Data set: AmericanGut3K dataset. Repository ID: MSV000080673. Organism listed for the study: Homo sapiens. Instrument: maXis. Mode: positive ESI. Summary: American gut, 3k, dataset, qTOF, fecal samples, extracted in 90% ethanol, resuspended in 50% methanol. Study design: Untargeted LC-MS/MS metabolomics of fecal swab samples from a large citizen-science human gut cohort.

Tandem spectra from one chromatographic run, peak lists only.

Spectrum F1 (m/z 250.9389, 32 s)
(114.9187,478), (115.9608,598), (133.9710,1000), (201.0012,467), (226.9226,674), (226.9717,511), (227.9583,717), (229.9967,413), (245.9619,794), (247.0603,424)

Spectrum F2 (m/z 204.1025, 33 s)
(124.9673,14), (130.0865,13), (148.0772,13), (176.1079,283), (177.0436,14), (177.1126,46), (179.9974,16), (180.9091,12), (186.1184,16), (204.1017,1000)

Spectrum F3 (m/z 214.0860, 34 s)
(111.0832,34), (121.1078,32), (184.0399,38), (184.0698,31), (186.0582,129), (191.9447,36), (198.0523,32), (198.1482,30), (203.0244,27), (214.0877,1000)

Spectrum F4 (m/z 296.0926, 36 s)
(90.0591,135), (168.0730,109), (171.1375,115), (183.1451,112), (196.9586,122), (234.0651,112), (237.0694,118), (240.0706,118), (294.1917,109), (296.0910,1000)

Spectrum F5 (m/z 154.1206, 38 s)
(84.9612,103), (97.0751,58), (99.0023,94), (111.0760,85), (114.9484,64), (123.0357,109), (136.1047,79), (148.0195,61), (154.1218,1000)

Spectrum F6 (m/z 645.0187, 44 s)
(154.9458,533), (310.3128,1000), (310.3509,400), (336.1133,414), (368.8632,360), (396.0908,400), (458.9340,533), (475.1582,547), (496.8564,360), (645.0142,747)

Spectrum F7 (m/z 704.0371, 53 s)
(83.0208,79), (204.9741,108), (345.9018,89), (410.9113,85), (419.1951,118), (468.9027,98), (517.1495,82), (554.8145,85), (587.1740,89), (644.0004,1000)

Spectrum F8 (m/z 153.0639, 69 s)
(107.0832,811), (111.0801,432), (123.0795,838), (127.0409,784), (135.9407,1000), (138.9344,973), (145.0979,757), (153.0669,946)

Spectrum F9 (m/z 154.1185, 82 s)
(86.0944,72), (109.9576,69), (113.0194,95), (114.9549,98), (118.9202,67), (120.0219,59), (133.0264,108), (154.1221,1000)

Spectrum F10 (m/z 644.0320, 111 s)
(83.0200,1000), (287.1138,500), (328.9947,675), (356.9638,625), (365.9464,900), (458.1529,525), (475.9983,600), (540.7574,525), (577.6923,625), (610.9453,725)

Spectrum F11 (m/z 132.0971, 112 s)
(86.0951,1000), (87.0976,63), (92.8935,60), (104.0082,44), (108.9852,74), (117.0406,70), (122.0179,44)

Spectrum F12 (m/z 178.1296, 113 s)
(91.0568,813), (98.9833,347), (101.0013,374), (109.1012,347), (117.0647,360), (119.0480,1000), (133.0633,280), (172.9484,347)

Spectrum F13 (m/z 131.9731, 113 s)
(86.0948,1000), (95.0699,59), (122.0216,112)

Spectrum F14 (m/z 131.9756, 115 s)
(86.0959,1000), (87.0992,68), (99.0001,57), (108.9861,73), (121.9552,76), (122.0152,92), (131.9724,84)

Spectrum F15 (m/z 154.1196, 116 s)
(84.9617,79), (106.9930,102), (107.0848,76), (124.0630,79), (137.9970,79), (154.1226,1000)

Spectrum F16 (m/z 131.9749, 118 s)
(84.9611,43), (86.0954,1000), (117.0148,70), (122.0204,52), (125.9595,43)

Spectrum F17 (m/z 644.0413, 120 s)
(100.9995,596), (151.8309,617), (193.0805,553), (251.0696,596), (306.9287,724), (327.2002,1000), (331.2214,617), (467.0571,596), (584.8063,596), (588.5850,553)

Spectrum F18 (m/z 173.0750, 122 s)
(130.0547,76), (131.0703,91), (131.9337,65), (132.0055,138), (132.0970,50), (150.0211,182), (154.9330,71), (173.0774,1000)

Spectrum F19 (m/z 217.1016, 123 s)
(84.9586,82), (130.0783,45), (132.9258,73), (161.1293,73), (163.1511,65), (183.0163,73), (194.9477,79), (199.1815,107), (211.0139,116), (217.1024,1000)

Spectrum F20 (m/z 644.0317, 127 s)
(157.0609,743), (346.8645,743), (354.6730,1000), (371.9913,686), (408.9608,658), (468.8514,858), (517.2678,514), (518.9340,686), (525.1692,572), (580.7414,886)

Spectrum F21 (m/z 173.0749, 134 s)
(95.0490,76), (122.0143,69), (124.9770,100), (149.8963,58), (150.0159,479), (150.9664,47), (154.9456,51), (167.9660,85), (170.9700,53), (173.0786,1000)

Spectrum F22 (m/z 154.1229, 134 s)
(135.0419,111), (154.1222,1000)

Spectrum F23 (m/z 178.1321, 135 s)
(84.9568,254), (91.9509,328), (119.0462,1000), (135.9425,311), (149.0128,148), (149.1311,172), (150.0201,156), (155.9646,221), (155.9831,148), (159.0075,148)

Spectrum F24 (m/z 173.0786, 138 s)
(102.9676,63), (122.0172,58), (126.9939,144), (132.0065,137), (144.0023,90), (150.0133,244), (151.0183,45), (154.9460,87), (173.0806,1000)

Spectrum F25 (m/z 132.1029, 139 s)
(86.0960,1000), (122.0176,101), (132.1017,188)

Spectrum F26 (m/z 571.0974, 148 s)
(293.0134,186), (301.0738,1000), (302.0761,157), (303.0717,52)

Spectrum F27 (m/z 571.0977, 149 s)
(293.0146,186), (301.0733,1000), (302.0760,176), (303.0712,45)

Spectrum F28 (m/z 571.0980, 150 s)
(293.0148,219), (301.0733,1000), (302.0750,159), (303.0725,45)

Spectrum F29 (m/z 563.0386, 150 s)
(271.0310,109), (279.0909,133), (293.0144,1000), (294.0096,74), (295.0117,114), (311.0300,63), (363.0097,87)

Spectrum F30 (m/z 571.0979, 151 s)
(293.0139,186), (301.0732,1000), (302.0761,131), (303.0703,40)

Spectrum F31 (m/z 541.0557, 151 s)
(156.0115,378), (271.0312,1000), (272.0362,119), (273.0291,62)

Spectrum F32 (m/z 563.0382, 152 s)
(271.0326,50), (279.0952,42), (293.0143,1000), (294.0139,122), (295.0107,102)

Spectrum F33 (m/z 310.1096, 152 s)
(156.0146,25), (182.0602,169), (210.0555,170), (210.0936,62), (238.0876,356), (239.0897,54), (271.0353,47), (282.0776,160), (283.0728,42), (310.1090,1000)

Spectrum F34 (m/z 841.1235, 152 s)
(293.0136,338), (294.0161,49), (301.0728,1000), (302.0746,170), (303.0708,42), (571.0986,134)

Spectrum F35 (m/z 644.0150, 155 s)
(140.0652,99), (156.0125,119), (320.9260,106), (460.9054,93), (495.3131,96), (531.2429,99), (595.3300,93), (622.0255,90), (641.2390,103), (644.0092,1000)

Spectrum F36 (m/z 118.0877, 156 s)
(102.0536,48), (115.5049,59), (118.0856,1000)

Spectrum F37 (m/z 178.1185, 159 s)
(80.9625,56), (119.0492,180), (128.9557,51), (136.9343,48), (145.0644,70), (150.0098,28), (155.9795,65), (159.1115,45), (163.0995,39), (178.1204,1000)

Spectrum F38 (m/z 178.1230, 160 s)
(118.9019,62), (119.0461,114), (125.9660,77), (129.1044,55), (142.9721,66), (147.0867,62), (165.0821,68), (178.1241,1000)

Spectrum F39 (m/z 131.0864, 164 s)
(86.0956,1000), (91.0559,183), (97.0094,124), (116.0202,174), (116.0596,124), (119.0389,128), (122.0181,220), (125.0040,161), (129.0600,142), (131.0871,362)

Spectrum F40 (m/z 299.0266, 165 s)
(93.0294,111), (136.0368,123), (148.0473,150), (179.1456,123), (184.0083,1000), (245.2158,114), (275.0287,96), (283.1748,105), (297.2406,228), (299.0227,729)

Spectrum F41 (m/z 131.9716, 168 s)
(84.9601,55), (86.0964,1000), (87.0987,64), (113.0596,55), (122.0211,118)

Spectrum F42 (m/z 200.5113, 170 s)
(74.9308,382), (92.0505,629), (108.0429,348), (122.0548,315), (156.0076,820), (156.9792,337), (180.2117,494), (182.0307,506), (187.9673,416), (189.0075,1000)

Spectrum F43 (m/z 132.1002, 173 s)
(86.0577,55), (86.0964,1000), (97.0087,71), (104.0103,43), (113.9685,50), (122.0157,59), (125.0062,50), (128.0582,50), (132.1022,411)

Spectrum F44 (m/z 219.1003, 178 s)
(115.0556,60), (127.9830,68), (131.0669,60), (134.0981,65), (135.9665,76), (138.1324,89), (154.8928,81), (191.1103,92), (212.9504,94), (219.1006,1000)

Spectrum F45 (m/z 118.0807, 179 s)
(115.0512,1000)

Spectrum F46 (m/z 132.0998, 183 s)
(86.0960,1000), (87.0987,133), (104.0068,104), (122.0222,131), (132.1000,596)

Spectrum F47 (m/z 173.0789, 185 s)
(85.0663,117), (85.0987,89), (108.9124,100), (132.0024,114), (133.9243,86), (150.0169,217), (151.0436,134), (160.0369,97), (160.9705,109), (173.0766,1000)

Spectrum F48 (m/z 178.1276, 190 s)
(119.0468,1000), (132.1049,300), (147.0760,475), (149.0156,350), (172.9390,375)

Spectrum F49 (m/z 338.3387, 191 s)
(111.1140,102), (128.1458,87), (195.1767,94), (223.2094,92), (259.1011,102), (267.2654,87), (316.9001,92), (320.9432,124), (322.3195,112), (338.3434,1000)

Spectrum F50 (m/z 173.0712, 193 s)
(79.0519,210), (101.9880,194), (115.0545,202), (118.9190,242), (118.9702,218), (143.9973,129), (150.0158,1000), (151.0431,250), (153.9592,169)

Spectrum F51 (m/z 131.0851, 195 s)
(86.0957,610), (88.0207,60), (90.0475,38), (90.9037,33), (91.0576,67), (113.9594,89), (122.0129,58), (128.0592,45), (129.0686,38), (131.0848,1000)

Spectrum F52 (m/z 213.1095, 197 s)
(84.9574,58), (119.0052,87), (125.9846,97), (129.0668,67), (149.1268,60), (166.9465,60), (183.1302,60), (195.1221,190), (197.1202,77), (213.1099,1000)

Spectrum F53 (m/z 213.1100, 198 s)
(101.0015,117), (143.9946,157), (156.1110,83), (160.1277,120), (172.0956,150), (177.0061,117), (195.1217,217), (200.1023,90), (201.2349,123), (213.1104,1000)

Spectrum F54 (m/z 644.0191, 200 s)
(80.9507,1000), (147.0796,473), (283.2512,582), (318.8823,564), (384.9058,764), (509.0294,691), (556.5645,564), (556.8497,491), (557.3213,564), (585.2214,509)

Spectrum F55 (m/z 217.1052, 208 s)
(135.1207,86), (141.0098,84), (146.0719,67), (175.9001,67), (175.9350,100), (175.9779,86), (193.0042,81), (193.0353,45), (217.1043,1000)

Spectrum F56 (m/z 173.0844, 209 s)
(84.9564,470), (113.0400,542), (121.9329,518), (122.0197,542), (139.0001,434), (149.9422,337), (150.0150,1000), (150.9425,337), (151.9462,374), (166.9844,313)

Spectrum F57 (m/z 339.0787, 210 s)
(83.0490,492), (114.0910,523), (202.9507,508), (222.9890,539), (263.9979,539), (295.6836,754), (303.3038,508), (314.9355,569), (321.3074,600), (339.0738,1000)

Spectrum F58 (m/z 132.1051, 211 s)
(86.0960,1000), (87.0904,52), (91.0519,40), (108.9114,85), (113.9652,90)

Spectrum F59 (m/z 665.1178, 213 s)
(333.0656,203), (355.0465,1000), (355.1665,83), (356.0478,139), (367.0434,89), (385.0602,76), (385.2318,72), (504.0659,78), (646.1164,87), (665.1167,97)

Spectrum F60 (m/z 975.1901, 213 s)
(333.0631,105), (355.0446,1000), (356.0481,182), (357.0440,60), (665.1196,169), (666.1188,43)
